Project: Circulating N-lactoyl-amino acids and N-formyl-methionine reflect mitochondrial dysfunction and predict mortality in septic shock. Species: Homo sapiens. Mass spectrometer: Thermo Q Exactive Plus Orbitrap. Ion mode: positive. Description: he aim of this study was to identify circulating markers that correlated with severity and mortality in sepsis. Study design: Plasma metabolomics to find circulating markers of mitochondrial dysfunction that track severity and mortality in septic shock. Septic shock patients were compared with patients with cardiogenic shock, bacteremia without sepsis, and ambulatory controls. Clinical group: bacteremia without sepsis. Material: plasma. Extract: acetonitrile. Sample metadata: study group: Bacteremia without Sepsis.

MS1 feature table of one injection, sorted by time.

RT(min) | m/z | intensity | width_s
14.36 | 353.266 | 4.5e4 | 9
14.36 | 272.259 | 2.6e4 | 7
14.36 | 352.321 | 2.6e4 | 6
14.38 | 256.264 | 1.2e5 | 9
14.38 | 282.279 | 9.9e4 | 8
14.38 | 270.279 | 2.9e4 | 9
14.38 | 554.176 | 2.7e4 | 8
14.40 | 217.083 | 4.3e4 | 16
14.40 | 381.298 | 3.6e4 | 8
14.40 | 207.149 | 2.9e4 | 10
14.45 | 125.107 | 1.5e5 | 9
14.45 | 198.185 | 3.8e4 | 14
14.47 | 122.097 | 6.3e5 | 4
14.47 | 142.123 | 1.2e5 | 19
14.47 | 258.279 | 1.1e5 | 8
14.47 | 331.045 | 9.7e4 | 36
14.47 | 191.104 | 7.5e4 | 25
14.47 | 172.170 | 6.8e4 | 6
14.47 | 242.973 | 4.4e4 | 29
14.47 | 218.937 | 3.6e4 | 285
14.47 | 309.986 | 3.3e4 | 39
14.47 | 184.170 | 2.9e4 | 9
14.47 | 446.136 | 2.8e4 | 122
14.47 | 170.154 | 2.6e4 | 14
14.49 | 144.928 | 1.1e5 | 27
14.49 | 156.138 | 4.7e4 | 17
14.51 | 221.090 | 2.5e4 | 68
14.53 | 274.274 | 1.2e5 | 8
14.56 | 246.243 | 2.8e5 | 6
14.56 | 353.027 | 4.6e4 | 31
14.56 | 302.940 | 4.3e4 | 51
14.58 | 339.038 | 1.2e5 | 44
14.58 | 261.077 | 9.1e4 | 61
14.58 | 297.022 | 6.8e4 | 53
14.58 | 278.903 | 5.4e4 | 56
14.58 | 361.020 | 4.7e4 | 31
14.58 | 457.161 | 4.6e4 | 72
14.58 | 447.347 | 2.6e4 | 12
14.58 | 279.012 | 2.5e4 | 68
14.60 | 218.212 | 7.0e4 | 6
14.60 | 337.049 | 4.9e4 | 31
14.60 | 291.087 | 2.9e4 | 52
14.62 | 139.123 | 1.0e5 | 8
14.64 | 396.916 | 1.1e5 | 49
14.64 | 216.099 | 4.9e4 | 10
14.66 | 281.049 | 2.5e5 | 60
14.66 | 263.056 | 1.4e5 | 118
14.66 | 224.095 | 1.3e5 | 51
14.66 | 430.162 | 1.2e5 | 78
14.66 | 263.038 | 9.5e4 | 53
14.66 | 375.098 | 6.0e4 | 70
14.69 | 304.300 | 1.9e5 | 9
14.69 | 346.311 | 1.2e5 | 6
14.69 | 330.098 | 7.8e4 | 70
14.69 | 219.175 | 5.2e4 | 8
14.69 | 303.087 | 3.6e4 | 68
14.69 | 233.202 | 2.8e4 | 8
14.71 | 315.080 | 2.3e5 | 19
14.71 | 348.326 | 1.4e5 | 6
14.71 | 315.067 | 1.1e5 | 36
14.71 | 332.331 | 5.3e4 | 12
14.71 | 277.072 | 3.9e4 | 53
14.71 | 214.032 | 3.7e4 | 32
14.73 | 230.248 | 3.9e5 | 6
14.73 | 242.284 | 4.5e4 | 6
14.75 | 118.086 | 8.6e5 | 5
14.75 | 235.093 | 7.6e4 | 21
14.75 | 293.098 | 7.6e4 | 14
14.75 | 223.045 | 7.2e4 | 59
14.75 | 270.279 | 4.7e4 | 8
14.75 | 228.269 | 3.1e4 | 6
14.75 | 106.086 | 2.5e4 | 66
14.75 | 186.222 | 2.5e4 | 5
14.77 | 391.961 | 1.0e5 | 47
14.77 | 395.920 | 2.7e4 | 43
14.77 | 390.964 | 2.7e4 | 42
14.79 | 202.217 | 1.5e5 | 6
14.79 | 272.295 | 3.8e4 | 6
14.81 | 174.185 | 4.8e4 | 8
14.84 | 205.170 | 3.6e4 | 14
14.84 | 329.031 | 3.4e4 | 51
14.92 | 191.154 | 1.7e5 | 16
14.94 | 359.124 | 2.8e5 | 69
14.94 | 165.139 | 8.9e4 | 8
14.94 | 185.092 | 3.5e4 | 294
14.94 | 402.098 | 3.2e4 | 60
14.97 | 630.549 | 3.5e4 | 14
14.97 | 287.092 | 3.4e4 | 56
14.99 | 400.888 | 7.5e4 | 56
14.99 | 474.894 | 2.9e4 | 49
15.01 | 177.139 | 2.3e5 | 10
15.03 | 120.081 | 2.2e5 | 13
15.03 | 185.165 | 4.9e4 | 8
15.05 | 137.107 | 2.9e5 | 13
15.14 | 136.112 | 4.9e4 | 8
15.21 | 705.582 | 2.8e4 | 24
15.25 | 100.112 | 4.0e5 | 39
15.27 | 701.631 | 5.1e4 | 20
